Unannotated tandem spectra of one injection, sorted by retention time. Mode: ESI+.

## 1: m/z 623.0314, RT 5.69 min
623.0292;1.000  540.0046;0.939  477.9888;0.391  558.0150;0.331  475.9937;0.204  393.9691;0.188  455.9854;0.174  415.9710;0.126  331.9519;0.118  413.9754;0.115  541.0067;0.112  351.9594;0.080  457.9836;0.078  289.9423;0.067

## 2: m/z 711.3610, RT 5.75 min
428.2137;1.000  429.2158;0.270  323.1703;0.236  331.1602;0.227  673.3362;0.211  698.3852;0.186  599.3154;0.139  296.1602;0.105  617.3262;0.103  229.1531;0.092  699.3882;0.090  226.1180;0.090  212.1389;0.083  278.1486;0.081

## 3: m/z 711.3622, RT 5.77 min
428.2128;1.000  331.1607;0.243  429.2162;0.214  673.3361;0.195  323.1721;0.180  698.3855;0.163  229.1550;0.149  599.3178;0.125  226.1183;0.109  617.3266;0.094  212.1390;0.092  391.2336;0.092  526.2672;0.081  278.1504;0.076

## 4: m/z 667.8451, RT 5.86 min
341.1828;1.000  244.1294;0.683  342.1836;0.176  599.3202;0.124  245.1299;0.121  665.3307;0.119  296.1596;0.093  526.2665;0.083  278.1503;0.082  229.1558;0.076  391.2339;0.075  147.0753;0.068  666.3258;0.064  209.0896;0.064

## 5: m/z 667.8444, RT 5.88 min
341.1821;1.000  244.1291;0.608  342.1872;0.224  526.2725;0.107  599.3252;0.107  229.1559;0.103  245.1302;0.094  665.3307;0.088  278.1511;0.084  395.2244;0.076  296.1620;0.071  147.0784;0.063  120.0802;0.053  268.1653;0.053

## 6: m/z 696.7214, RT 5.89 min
245.1134;1.000  583.3204;0.256  342.1803;0.144  246.1153;0.132  455.2661;0.113  201.1229;0.096  584.3237;0.093  229.1544;0.079  229.1161;0.077  638.3461;0.062  555.3215;0.058  244.1284;0.056  427.2715;0.048  620.3366;0.047

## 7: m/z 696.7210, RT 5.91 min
245.1127;1.000  583.3206;0.241  229.1543;0.163  246.1189;0.125  342.1762;0.120  455.2650;0.112  217.1238;0.101  584.3220;0.096  201.1215;0.095  267.1310;0.095  244.1288;0.091  638.3455;0.077  308.1945;0.067  211.1444;0.060

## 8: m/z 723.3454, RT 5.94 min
229.1547;1.000  440.2492;0.354  534.2208;0.263  212.1031;0.222  360.1407;0.206  439.2923;0.202  289.1043;0.197  230.1572;0.180  647.3006;0.085  720.3541;0.079  245.1160;0.072  280.2021;0.068  441.2513;0.064  379.1995;0.062

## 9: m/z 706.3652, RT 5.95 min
230.1134;1.000  411.2231;0.370  383.2286;0.249  365.2163;0.233  337.2239;0.231  594.3215;0.171  609.3389;0.147  231.1135;0.111  312.1533;0.096  229.1563;0.092  245.1196;0.085  574.2838;0.079  412.2255;0.075  213.0878;0.075

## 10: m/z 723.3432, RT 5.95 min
229.1543;1.000  440.2512;0.249  212.1016;0.203  534.2200;0.148  289.1017;0.140  360.1381;0.134  230.1561;0.117  439.2897;0.102  441.2497;0.062  647.3047;0.059  167.0820;0.051  516.2127;0.049  720.3607;0.048  245.1125;0.047

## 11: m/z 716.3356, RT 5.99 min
229.1534;1.000  440.2501;0.249  275.0866;0.231  245.1165;0.227  212.1038;0.180  230.1115;0.155  346.1251;0.152  534.2195;0.132  230.1550;0.094  441.2476;0.087  314.1513;0.077  716.3446;0.075  659.2736;0.074  213.1242;0.068

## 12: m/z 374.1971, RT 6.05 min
213.1251;1.000  181.1329;0.321  209.1273;0.315  116.0694;0.255  167.1192;0.249  233.1280;0.225  136.0740;0.195  130.0642;0.191  231.1129;0.191  172.1154;0.185  326.2079;0.173  124.1139;0.166  120.0833;0.126  214.1277;0.092

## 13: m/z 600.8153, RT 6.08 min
383.2291;1.000  229.1543;0.723  411.2250;0.286  384.2324;0.248  245.1259;0.203  286.1776;0.198  247.1183;0.192  217.1332;0.186  312.1565;0.172  275.1145;0.152  230.1565;0.131  211.1445;0.125  399.2033;0.106  183.1496;0.103

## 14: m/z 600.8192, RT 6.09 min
383.2275;1.000  229.1541;0.777  411.2208;0.275  245.1297;0.243  247.1164;0.240  286.1759;0.233  217.1323;0.228  384.2296;0.223  155.0827;0.182  183.1483;0.179  211.1426;0.158  275.1130;0.145  312.1562;0.139  136.0761;0.116

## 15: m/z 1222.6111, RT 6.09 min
1222.6034;1.000  383.2245;0.114  440.2426;0.088  245.1144;0.061  344.1821;0.050  384.2320;0.037  229.1548;0.036  583.3134;0.036  627.3401;0.035  326.2075;0.029  628.3748;0.027  769.3423;0.026  791.4114;0.025  574.2755;0.025

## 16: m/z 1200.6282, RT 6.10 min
383.2274;1.000  627.3491;0.622  384.2304;0.237  628.3531;0.233  574.2861;0.211  411.2209;0.156  229.1541;0.146  790.4174;0.099  399.2004;0.096  791.4142;0.075  575.2875;0.071  629.3504;0.055  408.1934;0.048  412.2241;0.046

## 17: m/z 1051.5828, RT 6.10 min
583.3227;1.000  827.4265;0.849  245.1124;0.549  828.4291;0.399  584.3227;0.285  455.2635;0.280  807.4769;0.210  1051.5802;0.185  342.1806;0.152  225.1590;0.142  808.4780;0.104  829.4296;0.100  373.1708;0.096  355.1604;0.092

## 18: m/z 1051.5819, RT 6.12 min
583.3242;1.000  827.4283;0.986  828.4311;0.501  245.1136;0.469  584.3276;0.403  455.2655;0.354  807.4758;0.235  1051.5786;0.202  342.1815;0.188  225.1575;0.164  829.4329;0.121  373.1690;0.102  555.3279;0.099  456.2701;0.094

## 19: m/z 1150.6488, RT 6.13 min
583.3210;1.000  926.4943;0.746  927.5001;0.386  807.4771;0.362  584.3255;0.281  455.2633;0.230  1150.6523;0.224  808.4751;0.186  344.1801;0.163  472.2421;0.142  928.5035;0.120  342.1802;0.104  225.1592;0.095  585.3251;0.095

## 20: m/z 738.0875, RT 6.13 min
344.1806;1.000  226.1543;0.505  583.3219;0.455  227.1030;0.412  254.1489;0.374  229.1542;0.275  345.1849;0.258  584.3248;0.207  342.1823;0.207  455.2642;0.200  199.1074;0.192  638.3510;0.143  229.1184;0.138  308.1979;0.115

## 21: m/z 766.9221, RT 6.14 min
508.2761;1.000  344.1801;0.867  409.2083;0.736  583.3215;0.630  607.3450;0.352  227.1026;0.299  381.2129;0.266  509.2770;0.241  584.3250;0.232  480.2802;0.222  169.1322;0.194  345.1822;0.186  310.1394;0.163  410.2104;0.128

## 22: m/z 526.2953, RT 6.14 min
245.1140;1.000  342.1812;0.400  197.1646;0.337  455.2639;0.260  225.1589;0.164  427.2704;0.144  217.1341;0.129  120.0814;0.107  246.1169;0.099  456.2666;0.094  472.2905;0.081  343.1853;0.069  209.0921;0.065  524.2535;0.055

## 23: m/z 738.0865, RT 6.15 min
344.1817;1.000  583.3245;0.563  226.1553;0.509  254.1501;0.428  227.1028;0.422  455.2644;0.225  229.1535;0.221  345.1848;0.214  584.3246;0.205  342.1808;0.193  638.3474;0.148  199.1076;0.148  227.1604;0.129  229.1199;0.127

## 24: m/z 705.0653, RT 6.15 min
245.1128;1.000  226.1555;0.281  583.3240;0.240  254.1479;0.170  455.2654;0.148  246.1143;0.121  638.3540;0.104  584.3208;0.090  342.1827;0.083  308.1960;0.063  230.1138;0.062  472.2919;0.056  197.1294;0.052  229.1512;0.051

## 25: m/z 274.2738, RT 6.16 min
274.2726;1.000  256.2625;0.246  184.0732;0.074  106.0875;0.067  230.2466;0.048  202.0871;0.034  257.2694;0.030  184.1151;0.023  203.0895;0.023  168.0815;0.018  199.0851;0.016  185.0798;0.015  179.1145;0.014  102.0958;0.011

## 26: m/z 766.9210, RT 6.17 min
508.2769;1.000  344.1807;0.949  409.2077;0.760  583.3198;0.544  381.2149;0.347  607.3439;0.319  227.1030;0.312  509.2802;0.257  310.1418;0.231  480.2823;0.205  584.3276;0.190  345.1840;0.166  455.2646;0.151  608.3431;0.143

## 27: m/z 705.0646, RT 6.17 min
245.1135;1.000  226.1546;0.262  583.3232;0.231  254.1511;0.141  342.1796;0.138  246.1161;0.130  455.2656;0.127  584.3245;0.112  638.3499;0.099  244.1312;0.093  472.2896;0.065  169.1320;0.057  229.1556;0.055  620.3405;0.055

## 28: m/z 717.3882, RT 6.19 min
245.1134;1.000  583.3238;0.424  508.2774;0.411  409.2076;0.391  381.2126;0.183  584.3309;0.125  410.2115;0.123  246.1174;0.120  509.2813;0.119  607.3434;0.115  310.1388;0.112  342.1811;0.101  169.1335;0.100  455.2643;0.098

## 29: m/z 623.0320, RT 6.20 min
623.0320;1.000  540.0060;0.970  558.0181;0.377  477.9904;0.352  475.9941;0.237  393.9711;0.224  455.9880;0.213  415.9734;0.151  413.9781;0.140  331.9533;0.112  541.0101;0.111  351.9585;0.093  289.9434;0.092  353.9548;0.055

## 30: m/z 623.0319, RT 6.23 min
540.0059;1.000  623.0328;0.973  477.9901;0.380  558.0170;0.308  393.9706;0.220  475.9927;0.213  455.9869;0.204  413.9771;0.149  331.9538;0.113  415.9727;0.111  541.0082;0.109  351.9608;0.078  478.9903;0.062  289.9420;0.058

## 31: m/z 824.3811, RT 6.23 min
229.1548;1.000  491.1772;0.590  440.2505;0.512  562.2142;0.383  212.1021;0.223  534.2207;0.187  492.1814;0.168  473.1724;0.153  441.2558;0.151  288.1210;0.139  563.2123;0.120  230.1566;0.107  376.1507;0.101  274.0917;0.096

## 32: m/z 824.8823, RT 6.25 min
229.1550;1.000  491.1739;0.541  440.2485;0.449  562.2119;0.328  534.2133;0.251  212.1006;0.217  473.1625;0.199  230.1574;0.161  647.2986;0.151  441.2542;0.148  492.1766;0.140  217.0812;0.124  376.1506;0.118  288.1164;0.096

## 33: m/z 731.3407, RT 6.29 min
229.1542;1.000  440.2496;0.365  534.2120;0.171  212.1014;0.157  245.1091;0.154  244.1286;0.147  376.1371;0.142  230.1620;0.138  344.1830;0.130  305.0965;0.125  230.1118;0.109  133.0874;0.092  583.3281;0.089  432.2122;0.085

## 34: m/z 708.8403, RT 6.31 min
229.1541;1.000  241.0816;0.432  440.2504;0.267  245.1141;0.260  330.1278;0.205  259.0956;0.185  452.1825;0.154  212.1018;0.137  177.1087;0.116  230.1569;0.107  230.1158;0.097  534.2211;0.094  244.1328;0.085  343.1970;0.084

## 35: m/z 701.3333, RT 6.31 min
229.1535;1.000  245.1137;0.322  440.2488;0.295  316.1163;0.228  534.2206;0.223  212.1013;0.186  647.3046;0.167  245.0761;0.146  133.0838;0.144  342.1803;0.137  227.0627;0.133  441.2581;0.105  230.1562;0.103  288.1199;0.097

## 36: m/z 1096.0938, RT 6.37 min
344.1825;1.000  926.4991;0.256  245.1095;0.185  472.2286;0.129  583.3132;0.124  927.4878;0.116  227.1013;0.115  928.5120;0.114  345.1853;0.112  948.4713;0.102  827.4398;0.096  1032.6138;0.086  594.3161;0.083  584.3246;0.080

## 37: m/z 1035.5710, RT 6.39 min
245.1124;1.000  827.4292;0.335  583.3251;0.295  246.1159;0.116  1032.6152;0.105  584.3274;0.102  828.4374;0.095  373.1751;0.094  638.3492;0.086  848.4523;0.080  455.2623;0.070  1033.6156;0.061  639.3516;0.060  829.4364;0.059

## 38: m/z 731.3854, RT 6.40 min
245.1130;1.000  229.1534;0.732  583.3243;0.374  437.2076;0.352  536.2701;0.307  227.1053;0.251  406.1957;0.231  384.2086;0.216  455.2630;0.184  246.1198;0.178  344.1831;0.177  244.1291;0.176  409.2070;0.166  230.1127;0.165

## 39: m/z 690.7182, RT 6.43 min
245.1153;1.000  229.1559;0.540  583.3257;0.329  406.1967;0.281  455.2675;0.200  246.1168;0.147  177.1122;0.136  298.1055;0.118  133.0853;0.117  212.1028;0.113  342.1825;0.108  440.2412;0.108  230.1574;0.107  584.3243;0.105

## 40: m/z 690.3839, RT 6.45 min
245.1117;1.000  229.1519;0.524  133.0871;0.235  583.3212;0.215  440.2500;0.156  183.1126;0.149  455.2654;0.145  406.1975;0.145  177.1110;0.140  227.0644;0.128  246.1154;0.123  638.3504;0.120  342.1816;0.111  584.3273;0.093

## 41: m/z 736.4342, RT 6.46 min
406.1937;1.000  407.1965;0.190  307.1270;0.173  408.2012;0.052  244.1290;0.041  133.0872;0.038  237.1203;0.026  229.1550;0.026  227.1033;0.026  308.1254;0.023  230.1162;0.023

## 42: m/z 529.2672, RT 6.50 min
255.1131;1.000  227.1174;0.775  283.1076;0.254  228.1204;0.163  256.1166;0.159  229.1552;0.133  130.0652;0.062  284.1117;0.049  133.0856;0.027  229.1212;0.026

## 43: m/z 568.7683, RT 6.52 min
186.1232;1.000  284.1233;0.838  201.1211;0.482  133.0851;0.344  397.2079;0.249  312.1512;0.240  496.2746;0.192  230.1160;0.176  330.1687;0.160  141.1031;0.160  369.2131;0.156  229.1529;0.133  266.1502;0.133  214.1182;0.132

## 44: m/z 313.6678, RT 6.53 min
273.1336;1.000  206.0554;0.342  274.1384;0.135  116.0714;0.120  301.1292;0.103  178.0600;0.103  255.1217;0.051  302.1359;0.037  202.1018;0.034  231.0917;0.033  231.1170;0.028  205.0675;0.023  275.1311;0.021

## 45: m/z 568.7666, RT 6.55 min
186.1230;1.000  284.1234;0.758  397.2096;0.319  201.1236;0.296  369.2136;0.224  312.1530;0.224  214.1203;0.219  133.0879;0.158  496.2822;0.142  285.1272;0.131  229.1175;0.130  169.0976;0.128  187.1264;0.126  266.1511;0.121

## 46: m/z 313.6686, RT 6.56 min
273.1365;1.000  206.0555;0.357  116.0714;0.217  274.1376;0.144  301.1273;0.125  178.0605;0.077  302.1347;0.067  154.0835;0.042  183.1563;0.041  205.0707;0.037  255.1283;0.037  188.0433;0.025  217.0713;0.025  97.0626;0.021

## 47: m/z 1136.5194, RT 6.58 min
923.4135;1.000  1136.5170;0.886  825.4304;0.618  397.2088;0.584  924.4113;0.510  709.3848;0.386  496.2735;0.330  284.1245;0.319  610.3110;0.289  1039.5496;0.214  625.3301;0.206  1038.5398;0.202  611.3133;0.191  369.2125;0.187

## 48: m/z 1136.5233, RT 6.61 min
1136.5317;1.000  923.4095;0.988  825.4332;0.812  496.2750;0.461  397.2078;0.458  924.4178;0.381  1038.5446;0.321  610.3137;0.293  838.4321;0.226  709.3882;0.216  826.4374;0.213  369.2138;0.148  611.3178;0.140  245.1108;0.131

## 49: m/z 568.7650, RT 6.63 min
186.1232;1.000  284.1238;0.715  397.2084;0.434  201.1234;0.356  312.1548;0.308  369.2151;0.200  214.1185;0.174  169.0980;0.159  141.1035;0.134  496.2795;0.131  266.1513;0.121  187.1272;0.121  155.0804;0.114  177.1119;0.107

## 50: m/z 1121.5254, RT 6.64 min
1121.5278;1.000  1104.5067;0.096  594.3252;0.079  1105.5111;0.074  583.3270;0.064  245.1209;0.051  365.2232;0.046  926.4996;0.038  595.3218;0.034  230.1123;0.033  337.2237;0.030  1119.4819;0.029  229.1519;0.028  781.4661;0.027

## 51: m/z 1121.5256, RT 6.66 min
1121.5259;1.000  1104.5015;0.070  595.3231;0.065  594.3265;0.062  926.4930;0.055  365.2154;0.053  1105.5107;0.052  583.3204;0.045  229.1508;0.039  245.1125;0.038  284.1237;0.037  781.4584;0.035  1106.5032;0.035  230.1132;0.032

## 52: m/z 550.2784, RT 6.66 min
230.1137;1.000  337.2210;0.561  133.0850;0.420  365.2187;0.276  183.1517;0.270  359.1637;0.247  252.1357;0.227  155.0808;0.184  231.1204;0.166  191.1293;0.159  177.1121;0.154  213.0904;0.151  229.1590;0.138  102.0686;0.113

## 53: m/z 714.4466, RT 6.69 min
133.0855;1.000  177.1114;0.518  173.1178;0.273  147.0994;0.266  229.1536;0.245  129.0905;0.208  245.1160;0.203  221.1377;0.170  134.0904;0.167  175.1203;0.159  235.1559;0.157  191.1275;0.142  297.1897;0.119  136.0737;0.115

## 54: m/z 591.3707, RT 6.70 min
133.0870;1.000  177.1116;0.436  221.1354;0.253  102.0680;0.249  147.1012;0.225  101.0617;0.195  191.1288;0.176  229.1588;0.150  377.2165;0.147  173.1205;0.143  146.0981;0.138  175.1136;0.132  120.0845;0.124  109.0776;0.124

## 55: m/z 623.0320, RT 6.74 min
540.0054;1.000  623.0319;0.977  477.9895;0.394  558.0157;0.348  475.9920;0.251  393.9699;0.239  455.9873;0.187  415.9727;0.153  413.9773;0.129  541.0095;0.117  331.9551;0.110  351.9612;0.081  457.9808;0.058  289.9432;0.055

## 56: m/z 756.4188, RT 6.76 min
344.1810;1.000  490.1584;0.319  201.1231;0.314  229.1541;0.249  267.1327;0.246  227.1028;0.223  247.0762;0.209  229.1203;0.208  264.1025;0.190  133.0853;0.189  357.1259;0.179  472.1527;0.176  176.0379;0.166  345.1824;0.149

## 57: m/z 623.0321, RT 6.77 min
623.0353;1.000  540.0064;0.977  477.9905;0.365  558.0171;0.306  475.9944;0.217  455.9861;0.209  393.9692;0.187  415.9724;0.161  413.9764;0.143  541.0090;0.123  331.9542;0.112  351.9576;0.092  289.9419;0.076  133.0848;0.064

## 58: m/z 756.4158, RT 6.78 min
344.1808;1.000  133.0858;0.284  176.0400;0.257  267.1316;0.247  227.1035;0.246  490.1546;0.210  229.1226;0.189  247.0725;0.175  345.1835;0.154  201.1232;0.147  414.2007;0.131  177.1120;0.122  264.0990;0.117  375.1414;0.114

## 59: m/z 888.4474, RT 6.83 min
383.2286;1.000  229.1530;0.621  359.1604;0.276  286.1767;0.214  384.2310;0.161  506.2275;0.066  155.0808;0.061  230.1555;0.060  337.2216;0.054  365.2186;0.043  360.1619;0.040  344.1801;0.038  385.2368;0.037  183.1503;0.031

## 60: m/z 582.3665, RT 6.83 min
133.0856;1.000  177.1119;0.497  147.1024;0.163  173.1164;0.146  221.1378;0.132  131.0904;0.122  191.1274;0.100  229.1500;0.097  235.1536;0.094  433.2358;0.090  186.1232;0.084  102.0687;0.074  199.0903;0.073  253.1566;0.070

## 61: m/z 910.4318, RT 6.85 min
910.4298;1.000  797.3478;0.124  798.3497;0.051  244.1264;0.037  254.1503;0.034  583.3124;0.032  649.3252;0.027  229.1548;0.027  405.2099;0.025  383.2259;0.022  133.0866;0.022  344.1804;0.021  177.1092;0.020  528.2732;0.019

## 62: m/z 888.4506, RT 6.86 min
383.2281;1.000  229.1548;0.695  286.1775;0.264  359.1612;0.250  384.2304;0.211  155.0819;0.132  344.1817;0.129  227.1025;0.091  133.0871;0.087  506.2325;0.080  345.1805;0.064  267.1345;0.059  253.1449;0.051  252.1332;0.051

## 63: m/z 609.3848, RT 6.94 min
133.0857;1.000  280.1438;0.568  177.1117;0.503  191.1274;0.241  308.1380;0.214  147.1009;0.185  175.1142;0.147  131.0893;0.116  146.0930;0.112  281.1455;0.109  103.0738;0.105  221.1383;0.104  168.1063;0.096  187.1129;0.094

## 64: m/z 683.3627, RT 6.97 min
230.1148;1.000  231.1186;0.123  133.0871;0.121  355.1874;0.114  213.0841;0.101  177.1116;0.073  147.1008;0.059  133.0609;0.045  327.1960;0.039  669.3895;0.034  191.1275;0.028  221.1363;0.027  622.0337;0.023  244.1289;0.022

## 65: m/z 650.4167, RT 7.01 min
133.0866;1.000  229.1550;0.607  177.1113;0.470  191.1271;0.359  244.1295;0.355  147.1001;0.297  440.2527;0.219  173.1160;0.170  212.1008;0.170  129.0935;0.140  221.1383;0.137  146.0925;0.120  101.0585;0.115  178.1137;0.099

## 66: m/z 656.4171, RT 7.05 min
177.1115;1.000  133.0855;0.979  129.0897;0.239  147.1026;0.229  191.1273;0.213  109.0763;0.148  213.1080;0.146  180.1036;0.135  175.0967;0.134  205.1365;0.127  246.1422;0.124  421.2378;0.123  146.0946;0.120  131.0908;0.120

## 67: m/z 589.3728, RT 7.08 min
133.0864;1.000  177.1125;0.779  191.1282;0.334  147.1001;0.285  205.1415;0.197  180.1034;0.160  235.1516;0.155  199.0931;0.154  153.1018;0.144  202.1157;0.141  175.1155;0.138  173.1128;0.133  377.2099;0.119  129.0902;0.119

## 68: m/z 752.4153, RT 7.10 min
231.0800;1.000  133.0853;0.723  474.1671;0.638  201.1233;0.603  244.0944;0.398  229.1187;0.391  457.1441;0.323  298.1029;0.301  200.1047;0.301  191.1296;0.298  456.1542;0.280  315.1327;0.271  587.2455;0.271  284.1632;0.250

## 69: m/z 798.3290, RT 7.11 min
798.3226;1.000  459.1827;0.595  460.1881;0.143  574.2128;0.118  133.0880;0.080  711.2859;0.070  177.1118;0.061  362.1367;0.059  441.1706;0.047  528.2107;0.044  244.1371;0.038  372.1565;0.038  397.1780;0.036  388.1506;0.035

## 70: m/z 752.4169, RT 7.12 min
231.0791;1.000  474.1638;0.986  201.1239;0.686  587.2504;0.454  244.0937;0.444  248.1065;0.370  229.1180;0.363  133.0867;0.327  456.1576;0.321  359.1362;0.304  341.1308;0.278  284.1606;0.257  315.1329;0.255  457.1440;0.255

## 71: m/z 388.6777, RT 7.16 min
203.1011;1.000  197.1291;0.943  136.0753;0.495  225.1235;0.194  159.0758;0.183  204.1058;0.145  340.1455;0.117  185.0926;0.103  383.1956;0.089  341.1535;0.086  261.1197;0.071  187.0672;0.071  223.1467;0.067  276.1382;0.064

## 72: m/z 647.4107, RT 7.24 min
177.1129;1.000  133.0849;0.978  191.1280;0.618  147.1025;0.348  221.1394;0.337  360.1884;0.308  229.1562;0.281  131.0897;0.270  117.0926;0.231  175.0991;0.179  134.0918;0.177  283.1747;0.161  199.0983;0.160  173.1195;0.156

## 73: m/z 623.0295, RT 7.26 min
540.0037;1.000  623.0296;0.962  558.0140;0.395  477.9897;0.387  393.9701;0.225  475.9919;0.225  455.9856;0.224  413.9746;0.161  415.9729;0.157  331.9501;0.143  541.0093;0.112  351.9586;0.085  289.9424;0.073  478.9870;0.057

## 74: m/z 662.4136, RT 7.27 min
133.0852;1.000  177.1110;0.786  203.1032;0.508  191.1287;0.291  101.0607;0.276  221.1379;0.259  199.0997;0.213  147.1040;0.205  235.1546;0.196  136.0751;0.187  134.0921;0.179  229.1528;0.151  205.1428;0.145  129.0915;0.140

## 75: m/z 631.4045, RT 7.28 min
133.0851;1.000  177.1101;0.676  191.1252;0.433  221.1407;0.268  131.0697;0.254  147.1014;0.178  173.1200;0.169  101.0617;0.166  199.0907;0.154  178.1140;0.141  215.1278;0.136  129.0896;0.134  235.1551;0.128  311.2019;0.126

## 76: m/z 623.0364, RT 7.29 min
540.0034;1.000  623.0298;0.960  477.9876;0.351  558.0121;0.291  393.9698;0.221  475.9913;0.212  455.9847;0.176  415.9724;0.142  413.9723;0.140  541.0049;0.104  331.9532;0.101  289.9415;0.087  351.9565;0.082  133.0844;0.061

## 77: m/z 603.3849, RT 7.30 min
133.0854;1.000  177.1103;0.757  191.1289;0.490  147.0993;0.399  235.1521;0.336  199.0972;0.250  229.1539;0.244  173.1148;0.226  581.3617;0.195  230.1149;0.177  158.0934;0.163  102.0699;0.161  103.0754;0.153  197.1248;0.141

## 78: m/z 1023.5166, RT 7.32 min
1023.5184;1.000  245.1109;0.083  229.1530;0.075  827.4437;0.072  576.3005;0.055  133.0902;0.053  244.1227;0.046  583.3212;0.046  910.4307;0.046  244.1488;0.044  383.2364;0.043  358.1822;0.038  602.2864;0.036  246.1168;0.035

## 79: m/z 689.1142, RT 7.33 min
133.0853;1.000  177.1131;0.702  191.1296;0.333  229.1535;0.320  211.1451;0.301  129.0928;0.272  147.1041;0.245  173.1190;0.206  335.1594;0.203  363.1537;0.189  205.1429;0.174  101.0615;0.173  479.2924;0.168  131.0694;0.149

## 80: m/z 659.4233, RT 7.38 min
133.0856;1.000  177.1091;0.521  147.1009;0.316  221.1421;0.156  230.1123;0.154  235.1556;0.145  173.1178;0.125  191.1334;0.125  243.1130;0.125  187.1149;0.123  205.1401;0.123  175.0953;0.121  199.0916;0.103  245.1185;0.102

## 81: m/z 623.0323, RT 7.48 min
540.0044;1.000  623.0312;0.928  477.9861;0.371  558.0142;0.326  393.9695;0.239  475.9914;0.232  455.9854;0.178  413.9762;0.161  415.9704;0.140  541.0069;0.138  331.9516;0.121  351.9586;0.075  287.9440;0.057  395.9633;0.057

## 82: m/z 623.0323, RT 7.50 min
540.0046;1.000  623.0319;0.922  477.9872;0.390  558.0152;0.338  475.9920;0.231  393.9698;0.227  455.9875;0.171  413.9745;0.158  415.9720;0.157  541.0073;0.129  331.9525;0.104  351.9583;0.083  289.9420;0.079  457.9832;0.058

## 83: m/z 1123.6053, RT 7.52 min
539.2841;1.000  652.3651;0.702  295.1613;0.631  344.1788;0.596  583.3205;0.568  392.2145;0.455  472.2382;0.379  540.2875;0.365  653.3667;0.328  511.2873;0.301  780.4247;0.266  584.3206;0.244  393.2240;0.209  781.4288;0.148

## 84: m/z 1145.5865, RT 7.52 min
1145.5736;1.000  724.2980;0.092  504.2203;0.060  103.0410;0.060  230.1140;0.059  402.1843;0.059  244.1305;0.055  801.3130;0.055  472.2314;0.052  394.1957;0.050  583.3417;0.050  653.2288;0.050  721.3364;0.049  713.2448;0.048

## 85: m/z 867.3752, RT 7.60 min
453.1685;1.000  454.1716;0.241  437.1906;0.196  438.1982;0.087  455.1705;0.081  456.1707;0.026

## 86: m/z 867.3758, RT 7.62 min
453.1677;1.000  437.1908;0.209  454.1704;0.190  455.1700;0.069  438.1923;0.064  344.1903;0.022  456.1719;0.022  439.2037;0.021

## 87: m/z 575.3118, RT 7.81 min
215.1384;1.000  270.1420;0.255  308.2011;0.240  216.1379;0.228  226.1523;0.212  245.1132;0.148  211.1431;0.147  133.0880;0.138  264.1855;0.114  298.1718;0.112  298.1458;0.111  166.0853;0.110  229.1518;0.109  176.1277;0.099

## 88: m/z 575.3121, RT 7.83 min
215.1375;1.000  270.1397;0.330  308.1941;0.176  519.2800;0.144  316.1813;0.137  253.1202;0.127  537.3000;0.119  229.1531;0.109  326.2068;0.105  101.0719;0.093  183.1464;0.091  230.1131;0.088  251.1009;0.086  245.1298;0.085

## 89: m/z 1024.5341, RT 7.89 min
539.2825;1.000  295.1665;0.859  652.3685;0.739  583.3238;0.713  392.2185;0.676  245.1150;0.632  511.2902;0.502  540.2890;0.315  653.3699;0.285  584.3191;0.273  314.1844;0.264  342.1837;0.260  373.1753;0.234  455.2675;0.233

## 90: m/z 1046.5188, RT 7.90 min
1046.5156;1.000  245.1149;0.185  341.1869;0.067  229.1492;0.061  827.4111;0.056  244.1249;0.054  929.3180;0.054  326.2036;0.054  473.1814;0.049  781.3765;0.042  820.3179;0.041  686.2031;0.040  266.0745;0.039  342.1912;0.038

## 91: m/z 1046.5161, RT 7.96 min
1046.5121;1.000  245.1084;0.075  395.1628;0.040  583.3108;0.039  827.4233;0.035  331.1515;0.032  539.2717;0.027  625.0551;0.026  828.4348;0.026  259.1683;0.025  1008.4783;0.024  798.1810;0.024  440.2608;0.023  342.1915;0.023

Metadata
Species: Cutibacterium acnes
Acquired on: maXis
Medium: BHI with XAD16
Setting: anaerobic
Strain: KPA171202
Treatment: monoculture
Extract: methanol-water (4:1)
Method: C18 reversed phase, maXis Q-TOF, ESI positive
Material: culture XAD16 extract
Study: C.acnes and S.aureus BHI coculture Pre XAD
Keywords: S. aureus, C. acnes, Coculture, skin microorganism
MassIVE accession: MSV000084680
